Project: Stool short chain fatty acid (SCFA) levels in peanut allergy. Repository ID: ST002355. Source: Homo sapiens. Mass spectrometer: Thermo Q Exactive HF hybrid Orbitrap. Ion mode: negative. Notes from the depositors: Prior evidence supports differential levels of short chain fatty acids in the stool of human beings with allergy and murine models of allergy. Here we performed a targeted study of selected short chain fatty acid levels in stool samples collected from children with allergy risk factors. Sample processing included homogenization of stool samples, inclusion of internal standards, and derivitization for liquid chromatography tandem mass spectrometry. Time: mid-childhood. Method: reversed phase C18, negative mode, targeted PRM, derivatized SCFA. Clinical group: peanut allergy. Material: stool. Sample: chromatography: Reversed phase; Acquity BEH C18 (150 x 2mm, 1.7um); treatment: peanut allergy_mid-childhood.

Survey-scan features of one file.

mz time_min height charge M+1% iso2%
167.0354 9.30 4.8e4 - - -
366.1433 9.30 4.8e4 - - -
443.0959 9.30 4.8e4 - - -
284.1153 9.30 4.6e4 - - -
199.0831 9.30 4.5e4 - - -
159.0402 9.30 4.5e4 - - -
296.0901 9.32 4.6e4 - - -
183.0040 9.34 4.8e4 - - -
161.0460 9.36 6.6e5 - - -
246.0631 9.36 7.1e4 - - -
276.1003 9.36 6.4e4 - - -
166.0249 9.36 5.6e4 - - -
186.0514 9.36 5.3e4 - - -
210.0516 9.36 5.3e4 - - -
355.1274 9.36 5.3e4 - - -
311.1375 9.36 4.8e4 - - -
259.0838 9.36 4.7e4 - - -
171.0304 9.36 4.7e4 - - -
174.0494 9.36 4.6e4 - - -
174.0300 9.36 4.8e4 - - -
295.1312 9.36 4.6e4 - - -
277.0945 9.37 5.8e4 - - -
241.0499 9.37 5.2e4 - - -
331.1162 9.37 5.2e4 - - -
216.0774 9.37 4.9e4 - - -
357.1430 9.37 4.8e4 - - -
184.0277 9.37 6.8e4 - - -
356.1480 9.38 4.5e4 - - -
245.1603 9.39 4.8e7 1 12 1
281.1372 9.39 1.8e6 1 11 34
246.1579 9.39 5.2e5 1 9 8
229.1653 9.39 4.3e5 1 19 -
242.1762 9.39 2.4e5 - - -
329.1930 9.39 1.0e5 - - -
277.1867 9.39 6.6e4 - - -
390.0833 9.39 6.2e4 - - -
244.1542 9.40 6.0e6 - - -
491.3286 9.40 2.2e5 - - -
231.1810 9.40 1.1e5 - - -
343.1277 9.40 9.6e4 - - -
228.1591 9.40 5.8e4 - - -
282.1279 9.40 5.6e4 - - -
241.0730 9.40 5.5e4 - - -
343.1374 9.40 5.0e4 - - -
330.1771 9.40 5.0e4 - - -
490.3225 9.40 4.7e4 - - -
243.1481 9.41 7.3e5 - - -
313.1481 9.41 2.6e5 - - -
280.1310 9.41 2.4e5 - - -
203.9389 9.41 1.5e5 - - -
291.1661 9.41 1.5e5 - - -
308.1563 9.41 1.5e5 - - -
242.1418 9.41 9.3e4 - - -
359.1413 9.41 7.3e4 - - -
205.9371 9.41 6.0e4 - - -
164.9561 9.41 4.5e4 - - -
238.0733 9.42 1.1e5 - - -
243.0886 9.42 9.7e4 - - -
265.0845 9.42 8.9e4 - - -
202.0617 9.42 8.5e4 - - -
284.1153 9.42 6.6e4 - - -
341.1481 9.42 5.8e4 - - -
309.1108 9.42 5.6e4 - - -
229.0497 9.42 5.6e4 - - -
185.0576 9.42 5.4e4 - - -
180.0883 9.42 5.4e4 - - -
333.1220 9.42 5.4e4 - - -
153.0489 9.42 5.3e4 - - -
236.1151 9.42 5.0e4 - - -
150.0299 9.42 4.7e4 - - -
174.0494 9.42 4.6e4 - - -
302.1372 9.42 4.5e4 - - -
189.0775 9.43 8.1e5 - - -
155.0354 9.43 2.7e5 - - -
212.0574 9.43 2.0e5 - - -
187.0732 9.43 1.4e5 - - -
270.0997 9.43 1.2e5 - - -
252.0891 9.43 1.1e5 - - -
181.0513 9.43 1.1e5 - - -
208.0624 9.43 1.0e5 - - -
238.0844 9.43 9.3e4 - - -
195.0670 9.43 8.5e4 - - -
174.0301 9.43 7.3e4 - - -
197.0463 9.43 7.2e4 - - -
254.0793 9.43 6.6e4 - - -
294.1211 9.43 6.3e4 - - -
198.0515 9.43 5.6e4 - - -
300.1103 9.43 5.3e4 - - -
198.0414 9.43 5.3e4 - - -
305.1369 9.43 5.2e4 - - -
233.1153 9.43 5.1e4 - - -
167.0647 9.43 5.0e4 - - -
180.0519 9.43 5.0e4 - - -
266.0795 9.43 4.9e4 - - -
227.0572 9.43 4.8e4 - - -
261.0742 9.43 4.7e4 - - -
281.0793 9.43 4.7e4 - - -
259.0838 9.43 4.6e4 - - -
215.0762 9.43 4.6e4 - - -
156.0307 9.43 4.6e4 - - -
198.0667 9.43 4.5e4 - - -
283.1347 9.44 1.6e5 - - -
229.1092 9.45 5.1e4 - - -
174.0299 9.46 4.8e4 - - -
276.1005 9.47 5.8e4 - - -
251.0685 9.47 5.4e4 - - -
189.0411 9.48 1.5e5 - - -
187.0731 9.48 9.1e4 - - -
298.1422 9.48 4.5e4 - - -
211.0389 9.48 4.7e4 - - -
317.1004 9.48 4.5e4 - - -
231.0630 9.48 4.5e4 - - -
191.0761 9.49 5.4e4 - - -
246.0632 9.49 5.1e4 - - -
348.1327 9.49 4.6e4 - - -
203.9383 9.51 5.7e4 - - -
239.1050 9.51 1.8e5 - - -
187.0732 9.51 1.1e5 - - -
156.0405 9.51 9.3e4 - - -
265.1480 9.51 8.3e4 - - -
306.1110 9.51 8.1e4 - - -
278.1160 9.51 8.0e4 - - -
242.0792 9.51 6.4e4 - - -
266.1048 9.51 5.2e4 - - -
347.1376 9.51 5.1e4 - - -
167.0355 9.51 4.8e4 - - -
320.1266 9.52 5.3e4 - - -
260.0901 9.52 4.8e4 - - -
165.0297 9.52 4.7e4 - - -
174.0300 9.53 6.0e4 - - -
228.0523 9.53 5.4e4 - - -
210.0517 9.54 4.6e4 - - -
216.0775 9.54 5.0e4 - - -
331.0798 9.55 8.9e4 - - -
251.1149 9.55 7.3e4 - - -
365.1480 9.55 5.3e4 - - -
317.1368 9.55 4.6e4 - - -
254.0896 9.56 4.6e4 - - -
174.0300 9.56 6.4e4 - - -
198.0414 9.56 5.6e4 - - -
366.1434 9.56 5.4e4 - - -
229.1092 9.56 5.1e4 - - -
205.0919 9.56 4.8e4 - - -
233.1154 9.56 4.7e4 - - -
259.1313 9.56 4.6e4 - - -
280.0953 9.59 1.2e5 - - -
160.0871 9.59 4.7e4 - - -
262.0847 9.59 4.6e4 - - -
203.9391 9.61 1.6e5 - - -
187.0732 9.62 1.2e5 - - -
283.0951 9.62 1.1e5 - - -
206.0759 9.62 5.8e4 - - -
150.0299 9.62 4.9e4 - - -
333.1318 9.62 4.6e4 - - -
199.0833 9.63 4.7e4 - - -
318.1214 9.63 4.6e4 - - -
353.1034 9.65 6.1e4 - - -
275.0998 9.65 1.5e6 1 13 33
239.1226 9.66 4.8e7 1 12 1
240.1200 9.66 5.3e5 - - -
223.1277 9.66 4.8e5 1 14 -
479.2534 9.66 2.4e5 1 21 -
307.1105 9.66 2.2e5 - - -
238.1164 9.66 2.1e5 - - -
302.1188 9.66 1.2e5 - - -
225.1434 9.66 1.1e5 - - -
277.0094 9.66 7.6e4 - - -
337.0905 9.66 5.8e4 - - -
324.1397 9.66 4.7e4 - - -
285.1284 9.66 1.4e5 - - -
384.0456 9.66 6.9e4 - - -
341.0482 9.66 5.1e4 - - -
323.1553 9.67 1.1e5 - - -
166.0249 9.67 5.0e4 - - -
174.0296 9.67 6.0e4 - - -
202.0385 9.67 5.9e4 - - -
286.1313 9.67 5.2e4 - - -
252.0739 9.67 4.7e4 - - -
329.1369 9.67 4.5e4 - - -
266.0795 9.67 4.5e4 - - -
290.0897 9.68 6.6e4 - - -
190.0383 9.68 6.3e4 - - -
268.1054 9.68 5.6e4 - - -
150.0299 9.68 5.6e4 - - -
262.0846 9.68 5.2e4 - - -
265.1056 9.68 4.6e4 - - -
256.1032 9.68 4.5e4 - - -
189.0605 9.69 4.6e4 - - -
239.0556 9.70 2.0e5 - - -
239.1895 9.70 1.1e5 - - -
203.9387 9.71 7.4e4 - - -
200.0825 9.72 4.5e4 - - -
174.0300 9.72 5.7e4 - - -
203.9391 9.74 9.0e4 - - -
210.0516 9.75 4.9e4 - - -
300.1104 9.76 5.3e4 - - -
170.0563 9.78 2.4e5 - - -
156.0405 9.78 9.1e4 - - -
174.0300 9.78 6.3e4 - - -
333.1318 9.78 6.1e4 - - -
